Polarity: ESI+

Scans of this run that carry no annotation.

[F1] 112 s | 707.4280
70.0676 34
84.0483 40
86.1009 62
102.0597 31
115.0894 100
136.0811 18
141.1093 16
192.1039 14
197.1379 11
199.1847 19
226.1252 84
227.1300 11
231.1047 16
237.2283 15
243.1243 11
249.1665 18
294.1859 10
297.1673 10
339.2102 12
362.2477 11
394.1663 12
643.4351 12

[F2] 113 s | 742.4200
70.0699 28
84.0485 61
93.0797 9
97.0796 13
102.0599 80
115.0902 100
116.0748 14
119.0554 9
136.0813 59
182.1221 17
185.1386 9
208.1149 12
226.1229 16
249.1621 15
319.1475 10
454.2161 13
455.2202 11
496.2655 9
524.1869 10
567.3076 27
712.3028 9
730.3730 10

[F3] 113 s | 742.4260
70.0683 35
84.0484 78
86.1019 27
102.0605 62
115.0904 100
116.0742 14
119.0637 22
136.0799 56
169.1063 18
182.1217 31
185.1365 18
188.1192 21
202.2239 18
226.1093 19
226.1325 15
418.1959 14
427.2043 15
454.2117 31
467.2911 16
529.2637 14
567.3016 21
730.3729 22

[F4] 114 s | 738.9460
70.0692 39
84.0468 24
86.1011 23
91.0582 18
102.0568 45
115.0912 100
124.1133 13
136.0808 85
169.1371 11
183.1523 27
198.1313 27
203.1075 26
226.1278 64
231.1031 9
233.1358 16
247.1201 9
249.1695 32
260.1467 10
389.1911 17
412.2318 11
443.3251 14
489.2563 11

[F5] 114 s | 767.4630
70.0691 42
84.0479 48
84.0846 58
86.1011 25
101.0745 14
102.0592 72
115.0913 79
119.0525 13
129.1072 78
136.0814 100
140.1127 41
183.1547 14
185.1345 75
198.1304 24
226.1256 88
249.1674 19
264.1410 17
265.2567 15
282.2886 22
389.1866 18
544.2972 14
620.3185 28

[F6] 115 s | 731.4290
70.0687 39
84.0490 32
86.1007 13
91.0584 9
102.0588 23
115.0904 100
119.0525 8
136.0814 85
141.1071 9
198.1318 13
201.0955 11
203.1098 7
226.1262 46
227.1286 14
231.1025 8
247.1170 16
249.1681 17
344.1703 14
389.1901 11
413.2220 8
523.2654 12
659.4486 16

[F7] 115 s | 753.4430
70.0687 37
84.0480 40
86.1001 25
91.0586 11
101.0757 12
102.0585 58
115.0912 95
116.0762 12
136.0804 100
185.1326 12
198.1292 15
203.1110 14
226.1241 53
227.1294 15
243.1171 12
247.1159 32
249.1658 42
296.2997 15
297.1641 13
321.1923 11
344.1725 11
620.3260 14

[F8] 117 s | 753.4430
70.0678 42
84.0482 64
86.1009 30
102.0579 53
115.0912 92
129.0689 11
136.0808 100
140.1130 24
141.1083 19
185.1358 34
198.1241 17
226.1246 69
249.1666 39
260.1483 12
278.1550 10
282.2866 20
296.3034 10
344.1699 11
389.1958 17
523.2668 15
620.3336 12
721.3490 12

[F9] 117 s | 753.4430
70.0686 35
84.0466 60
86.0987 24
101.0768 12
102.0600 62
115.0915 87
136.0808 100
140.1128 25
141.1090 12
185.1346 40
226.1256 63
227.1234 11
231.1005 10
247.1174 12
249.1705 30
282.2858 24
319.1686 11
390.1913 10
412.2327 10
414.2218 13
517.3203 10
620.3288 12

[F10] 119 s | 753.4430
70.0686 39
84.0467 73
86.1000 47
101.0771 10
102.0598 100
115.0903 83
116.0732 15
136.0808 86
139.1237 10
140.1136 75
185.1329 66
198.1252 13
226.1247 67
231.1053 13
249.1649 18
282.2884 23
296.3041 17
387.1940 12
517.3234 21
640.3475 11
640.8572 11
703.4692 12

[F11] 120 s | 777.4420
70.0690 10
84.0480 61
86.0987 9
88.0795 9
102.0590 66
103.0632 8
136.0815 35
139.1300 26
140.1117 88
185.1343 100
186.1390 11
291.1516 12
296.1659 18
454.2141 18
529.7514 10
567.3099 28
586.8043 9
639.8659 12
704.3788 11
730.3734 19
731.3743 11
768.3835 15

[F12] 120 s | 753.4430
70.0697 48
84.0485 85
86.0998 33
102.0590 90
112.1130 14
115.0919 51
116.0939 17
136.0808 100
140.1114 61
185.1351 60
198.1302 23
226.1246 54
247.1145 16
249.1657 33
305.2009 14
404.2372 26
517.3274 27
518.7768 14
619.4732 15
638.8616 14
703.4830 14
732.3799 15

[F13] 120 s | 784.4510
70.0690 12
84.0475 57
86.0993 11
102.0591 72
136.0792 37
139.1274 7
140.1117 94
141.1160 9
185.1333 100
186.1393 13
253.0714 8
482.2447 28
534.4067 8
542.2510 7
544.2723 7
557.2805 10
572.2819 10
592.3041 10
595.3353 22
596.3326 9
758.4003 13
784.4554 26

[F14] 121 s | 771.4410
70.0687 30
84.0489 35
86.1007 10
102.0589 26
115.0909 44
119.0526 6
136.0814 46
140.1116 40
167.1236 5
185.1341 100
186.1374 7
198.1296 5
202.0936 7
226.1273 32
247.1185 11
249.1706 6
264.1413 7
282.2876 10
296.1701 8
482.2498 10
534.3990 11
677.3641 5

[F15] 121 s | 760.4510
70.0688 44
72.0849 11
84.0479 55
86.1012 16
91.0593 15
102.0597 42
115.0918 93
124.1180 13
136.0798 100
169.1380 14
185.1375 11
198.1342 24
203.1100 12
226.1261 57
231.0999 22
246.1329 11
247.1190 18
249.1724 19
250.1683 14
282.2850 16
389.1919 17
620.3214 18

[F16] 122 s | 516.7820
84.0484 17
91.0585 21
97.1026 5
107.0518 17
119.0539 12
125.0761 6
126.0580 10
136.0797 100
137.0835 9
146.0657 6
153.0719 11
171.0822 9
184.0811 6
188.0739 11
189.0915 7
198.2326 11
205.1065 8
212.2458 67
213.2451 23
233.1033 10
238.2513 6
261.0960 8

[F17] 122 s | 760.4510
70.0669 72
84.0472 42
91.0603 14
102.0593 39
115.0907 95
124.1159 13
136.0808 100
154.0872 11
185.1346 10
198.1307 28
202.0909 17
226.1246 65
227.1229 10
231.0999 21
247.1144 19
249.1667 21
265.2546 11
282.2908 19
292.1455 10
384.3239 10
389.1910 14
507.2406 19

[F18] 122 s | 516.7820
84.0498 12
87.0596 11
91.0592 35
99.0576 9
107.0564 28
111.1192 14
119.0518 23
136.0802 98
139.0555 16
146.0647 9
153.0716 10
157.0657 11
188.0772 21
198.2309 18
199.0787 12
212.2429 100
213.2501 9
216.0715 9
233.1042 11
238.2605 10
261.0906 13
268.1014 11

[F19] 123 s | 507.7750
84.0469 32
91.0575 20
102.0571 26
103.0599 20
107.0542 72
116.0761 19
120.0843 32
122.0231 29
124.0748 18
125.0757 26
126.0585 20
135.0480 25
136.0834 40
188.0723 21
189.0856 23
198.2254 100
212.2416 29
222.0347 18
233.1005 46
254.2547 26
297.1111 27
330.1143 17

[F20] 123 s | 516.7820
84.0488 10
87.0564 11
91.0540 16
98.0637 16
107.0545 15
116.0743 10
119.0529 22
126.0607 25
136.0809 100
146.0619 9
147.0416 10
153.0698 14
157.0618 9
170.1005 10
171.0810 9
188.0743 11
198.2293 10
205.1061 9
212.2438 62
233.0997 17
268.1040 12
312.1022 10

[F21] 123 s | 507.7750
84.0480 22
87.0591 14
102.0561 14
107.0538 22
111.0612 17
120.0873 15
126.0579 31
136.0802 29
145.0713 27
153.0712 14
188.0747 21
189.0926 19
198.2289 100
199.0690 17
199.2304 15
205.0970 22
212.2435 31
233.0979 19
261.0810 14
275.1176 23
299.1036 15
413.2995 22

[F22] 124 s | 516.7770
84.0457 12
86.0973 8
87.0577 8
91.0594 35
98.0657 15
115.0979 10
119.0528 20
121.0710 8
126.0583 18
129.0716 9
136.0798 100
143.0872 8
146.0699 11
171.0776 11
198.2281 20
199.0711 8
212.2390 44
213.2514 8
233.0895 13
250.1225 9
319.2614 10
348.1475 9

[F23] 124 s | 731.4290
70.0676 36
84.0487 43
84.0865 7
86.1002 20
101.0752 8
102.0593 25
115.0914 100
120.0849 63
136.0780 15
141.1052 11
198.1275 11
226.1256 54
227.1261 16
231.1140 22
249.1646 13
268.2699 12
276.1425 9
302.1452 11
328.1783 7
604.3267 11
659.4314 7
675.4536 9

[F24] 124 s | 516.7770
80.0522 10
84.0478 12
91.0594 18
92.0615 8
107.0520 14
116.0735 8
124.0430 8
125.0774 16
136.0798 100
137.0859 8
139.0581 11
143.0951 11
188.0756 14
189.0984 10
198.2271 17
205.1015 18
212.2502 14
236.1128 10
261.0986 12
269.1014 9
291.1100 10
300.7859 8

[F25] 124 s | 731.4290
70.0686 47
84.0487 33
86.0998 28
102.0592 35
115.0908 100
116.0763 10
116.0913 9
120.0845 81
136.0783 28
198.1290 14
202.0937 12
226.1263 62
230.1315 12
231.1058 18
233.1391 12
233.1692 11
243.1224 11
249.1654 17
260.1440 11
268.2658 10
557.2982 11
604.3186 10

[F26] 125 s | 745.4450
70.0685 30
84.0477 44
86.1010 13
102.0590 35
115.0907 100
136.0806 68
137.0839 12
169.1378 17
183.1153 11
198.1311 16
203.1070 9
219.1182 7
226.1259 55
227.1016 8
231.1114 11
244.1333 8
247.1150 13
249.1652 19
264.1435 11
389.1886 17
523.2691 8
620.3238 15

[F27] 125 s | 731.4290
70.0678 46
81.0686 13
84.0484 40
86.1013 31
96.0871 14
102.0572 55
115.0907 100
120.0846 90
136.0797 42
141.1070 23
154.0890 13
169.1018 18
198.1292 18
203.1115 21
226.1256 97
231.1084 34
233.1726 23
268.2755 25
303.1345 20
373.1935 26
376.1614 15
676.4479 14

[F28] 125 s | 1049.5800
136.0815 43
199.0766 14
202.0891 16
212.2444 100
213.2476 14
233.1022 16
278.1235 43
313.2974 10
314.1142 10
355.3148 17
368.2981 37
383.1256 11
425.1234 21
469.3525 34
475.3442 16
511.3524 10
514.2838 11
521.3452 13
684.4094 12
997.5242 14
1014.5460 12
1032.5499 15

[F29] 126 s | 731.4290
70.0690 38
84.0491 56
86.1004 28
102.0574 41
103.0618 11
115.0898 87
120.0845 100
136.0745 14
141.1053 15
181.1034 10
186.0961 10
198.1293 16
226.1246 84
227.1189 11
231.1076 21
247.1201 15
249.1691 9
261.1339 10
278.1583 21
396.2378 10
604.3088 12
631.4734 9

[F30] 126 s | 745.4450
115.0906 32
124.1167 10
136.0806 68
169.1378 18
198.1295 26
203.1092 18
226.1252 100
227.1222 9
231.1042 15
244.1305 12
247.1151 24
249.1649 29
260.1460 11
274.1269 9
326.1508 8
360.1963 8
382.3063 11
389.1906 24
523.2677 20
620.3206 23
621.3224 10
659.4495 19

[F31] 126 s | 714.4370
70.0684 42
84.0486 69
86.1000 59
101.0772 11
102.0590 66
115.0912 92
136.0795 24
141.1082 15
196.1447 14
198.1304 19
199.1844 17
203.1102 20
208.1125 11
226.1264 100
227.1282 20
231.0921 12
249.1674 16
260.1474 17
268.2722 21
294.1871 11
339.2100 17
398.3050 15

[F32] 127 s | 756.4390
70.0675 30
84.0478 78
86.1019 15
97.0815 17
102.0604 100
115.0918 87
116.0954 16
136.0821 42
198.1281 8
226.1261 10
233.1396 8
247.1220 8
281.1566 8
324.7523 13
424.3114 11
482.2554 24
484.2412 10
496.2476 23
518.3742 10
548.7524 9
595.3411 19
725.3742 9

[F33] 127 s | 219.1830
77.0440 18
91.0583 47
93.0720 19
103.0566 22
105.0740 100
106.0778 18
107.0908 29
115.0590 22
116.0660 22
118.0761 21
119.0905 56
121.1041 44
129.0726 17
133.1102 64
145.1070 42
147.1196 29
157.0977 18
161.1036 33
161.1409 31
173.1033 43
203.1491 48
204.1527 19

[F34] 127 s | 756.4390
70.0706 20
84.0486 84
91.0578 18
95.0925 10
97.0821 13
102.0586 68
103.0771 7
115.0915 100
136.0779 46
198.1248 9
199.1028 11
209.1006 7
226.1265 16
448.2192 7
464.2234 7
482.2466 19
496.2648 9
518.3719 18
520.7663 11
524.2708 10
549.2827 8
595.3266 28

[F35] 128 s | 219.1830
91.0587 46
103.0571 45
105.0753 100
115.0583 32
117.0763 63
119.0921 38
121.1058 28
128.0666 47
129.0642 24
129.0736 17
133.1059 42
134.1076 18
142.0809 19
143.0883 19
145.1044 55
147.1244 14
157.0672 15
173.1041 23
188.1213 22
189.0729 18
189.1268 29
203.1491 76

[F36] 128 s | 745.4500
70.0682 31
84.0487 26
86.0998 19
102.0590 28
115.0915 100
116.0943 8
119.0552 7
136.0801 75
169.1381 14
198.1322 11
203.1088 10
226.1266 69
227.1231 8
231.1042 17
233.1375 7
246.1296 10
247.1156 17
249.1676 22
389.1954 19
523.2688 10
620.3151 18
659.4561 13

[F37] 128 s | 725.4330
70.0683 28
84.0492 63
86.1003 14
102.0590 69
103.0641 8
115.0908 100
198.1263 6
226.1221 8
242.0683 9
268.2772 16
291.1443 7
291.1639 8
319.1447 8
404.2343 30
517.3253 28
518.3351 11
518.7804 6
521.2426 6
534.3644 6
609.3454 5
680.3874 5
681.3796 6

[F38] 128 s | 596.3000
91.0579 5
131.0898 2
136.1162 4
141.0201 3
157.1078 2
164.1117 4
169.1060 2
182.1218 3
212.0600 43
213.0602 3
213.0923 2
363.2025 12
364.1963 3
407.2307 100
408.2355 19
409.2432 4

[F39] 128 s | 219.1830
91.0596 70
103.0583 26
105.0743 100
115.0605 18
116.0631 23
117.0677 20
119.0897 83
121.1056 61
128.0662 38
129.0739 26
131.0910 28
133.1055 74
134.1091 22
142.0766 23
145.1069 27
147.1229 26
155.0928 18
161.1424 19
173.1009 19
187.1210 31
203.1494 79
219.1805 26

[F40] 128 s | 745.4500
70.0690 33
84.0487 24
86.1013 21
102.0591 39
115.0905 100
136.0805 70
169.1386 10
181.1057 8
198.1293 16
203.1133 9
226.1250 81
231.1050 14
243.1187 8
246.1319 9
247.1142 16
249.1667 22
264.1378 8
326.1613 8
389.1900 9
412.2340 9
523.2677 11
620.3231 11

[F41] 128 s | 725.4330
70.0690 25
84.0489 62
86.0998 26
102.0593 86
115.0902 100
136.0769 8
141.1051 12
198.1268 11
226.1219 17
242.0685 11
268.2684 11
276.1771 7
333.1965 11
334.1990 8
381.7233 7
404.2404 25
446.2774 15
517.3250 40
518.3199 7
610.3889 9
681.3881 11
725.4262 10

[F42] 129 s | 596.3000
112.0424 2
131.0900 4
141.0202 3
182.1229 3
212.0602 41
213.0649 4
217.1301 4
363.2056 8
407.2304 100
408.2325 26
409.2359 4

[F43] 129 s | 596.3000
136.1157 2
141.0210 5
182.1248 3
212.0609 43
213.0943 2
217.1240 2
241.0910 2
363.2028 8
407.2317 100
408.2333 17

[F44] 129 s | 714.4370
70.0682 31
84.0484 39
86.1006 44
102.0602 54
115.0909 100
129.0705 10
136.0819 14
141.1082 12
153.1074 7
169.1038 8
185.0916 7
198.1329 12
213.0949 8
226.1252 64
231.1046 16
244.1332 9
249.1663 18
268.2701 18
297.1546 7
339.2137 17
473.2877 12
675.4572 8

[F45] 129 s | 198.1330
74.9357 5
78.0471 3
78.9861 11
90.9455 3
91.0593 100
92.0647 4
115.0573 3
115.0661 3
120.0912 4
121.9484 4
129.0751 7
138.9587 21
138.9713 3
139.9552 4
144.0945 3
152.0776 4
156.0969 3
156.9752 3
165.0766 8

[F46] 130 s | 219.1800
77.0404 17
79.0583 32
91.0579 100
93.0740 18
103.0550 17
105.0737 92
117.0778 19
119.0887 51
120.0954 24
121.1054 65
128.0679 28
129.0719 17
131.0894 25
133.1056 71
135.1196 17
145.1048 48
147.0858 19
161.1025 20
161.1413 16
187.1171 20
203.1506 71
219.1819 21

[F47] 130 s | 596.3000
91.0595 2
129.0761 2
141.0204 2
212.0592 51
213.0608 3
217.1242 4
363.2008 10
407.2303 100
408.2316 21
409.2353 3

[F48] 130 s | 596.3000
91.0588 3
93.0777 2
112.0408 4
145.1043 5
156.0910 2
182.1223 2
212.0586 46
213.0955 2
217.1306 2
241.0890 4
363.2037 10
407.2307 100
408.2350 21
409.2264 2

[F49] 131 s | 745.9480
70.0695 33
84.0480 30
86.0990 23
91.0572 9
102.0594 39
115.0906 100
136.0811 84
137.0819 9
169.1383 13
183.1539 13
198.1303 8
202.0935 8
203.1074 13
226.1262 62
227.1236 8
231.1066 13
247.1185 12
249.1680 18
389.1992 16
412.2354 12
620.3262 9
659.4485 10

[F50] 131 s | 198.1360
70.0673 8
78.9892 4
91.0567 100
105.0753 4
120.9531 4
128.0616 4
129.0797 8
138.9568 25
139.9518 8
153.0756 11
155.0775 4
156.9707 12
166.0814 4
171.1147 4
175.9726 6

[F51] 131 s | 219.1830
79.0560 18
91.0585 100
93.0779 16
103.0591 26
105.0743 87
117.0681 23
119.0893 76
120.0946 18
121.1054 24
128.0681 68
129.0698 15
131.0883 56
133.1064 47
134.1127 22
145.1045 29
147.0825 15
155.0899 40
158.0754 16
161.1372 25
173.1020 25
203.1502 89
204.1480 17

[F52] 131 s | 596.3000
112.0438 2
141.0215 3
164.1115 3
182.1153 3
212.0601 59
213.0655 2
241.0934 2
363.2061 10
364.2112 3
373.2663 2
407.2300 100
408.2330 25
409.2292 2

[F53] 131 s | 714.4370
70.0695 37
84.0481 31
86.0993 42
101.0760 12
102.0597 23
115.0907 100
197.1362 10
198.1341 18
201.0925 10
203.1060 7
226.1265 86
231.1065 10
249.1705 18
260.1453 7
268.2714 23
278.1569 10
370.3112 9
426.1902 7
473.2817 7
507.2553 7
675.4495 9
676.4313 10

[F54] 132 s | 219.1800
91.0554 37
105.0744 100
115.0569 62
119.0903 23
121.1033 32
128.0672 27
131.0934 15
133.1062 24
142.0829 20
145.1050 28
147.0827 17
147.1181 21
155.0867 28
159.0873 23
173.1029 20
175.1484 14
178.0829 20
180.0896 31
187.1202 23
190.0829 25
203.1507 77
204.1461 11

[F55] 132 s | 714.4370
70.0678 28
84.0488 24
86.1009 37
102.0603 49
115.0913 100
125.0655 11
136.0805 10
141.0747 11
141.1032 13
198.1325 25
203.1124 15
226.1261 68
231.1057 13
241.0894 11
244.1334 10
247.1147 17
254.2476 10
268.2729 12
284.1307 10
336.1656 10
570.3340 15
675.4471 13

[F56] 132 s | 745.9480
70.0692 51
72.0857 12
84.0483 37
86.1005 32
91.0570 19
102.0599 53
115.0909 92
136.0817 100
137.0873 15
183.1554 20
198.1339 12
211.1514 21
226.1243 77
231.1034 33
233.0905 14
249.1683 33
371.1740 17
389.2016 17
592.5882 17
620.3196 16
659.4498 15
734.4330 15

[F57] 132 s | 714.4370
70.0678 26
84.0474 43
86.1022 44
102.0593 26
115.0921 100
116.0956 10
136.0844 20
141.1085 11
198.1346 12
199.1902 10
219.1208 10
226.1256 57
249.1669 13
261.1373 11
268.2745 14
339.2183 22
384.1104 10
489.2608 11
561.3472 9
570.3467 11
657.4408 10
675.4525 12

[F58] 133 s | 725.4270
70.0678 37
84.0492 95
86.1017 21
98.0661 17
102.0602 92
115.0907 100
181.1000 14
209.1050 16
214.0976 16
225.1198 20
226.1295 36
268.2777 20
374.1783 30
404.2459 24
416.1618 18
446.2399 20
453.7213 18
494.0704 19
517.2919 21
517.3223 31
544.2752 19
680.3952 15

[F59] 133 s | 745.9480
70.0691 59
84.0458 72
86.1005 29
91.0543 23
102.0593 54
115.0904 79
130.0508 16
136.0811 100
167.1239 12
169.1380 17
183.1579 27
198.1294 15
226.1273 37
227.1244 13
231.1067 27
233.1228 13
246.1271 16
249.1637 33
264.1419 23
278.1602 13
344.1718 12
382.3023 15

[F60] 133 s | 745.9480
70.0685 34
84.0478 26
86.1014 18
102.0589 13
115.0913 68
129.1037 9
136.0803 100
181.1073 14
183.1517 27
183.1632 9
203.1084 11
226.1230 54
227.1157 12
232.1131 9
249.1667 26
260.1498 11
278.1621 9
319.2827 9
412.2380 14
541.2791 9
620.3172 10
675.4743 8
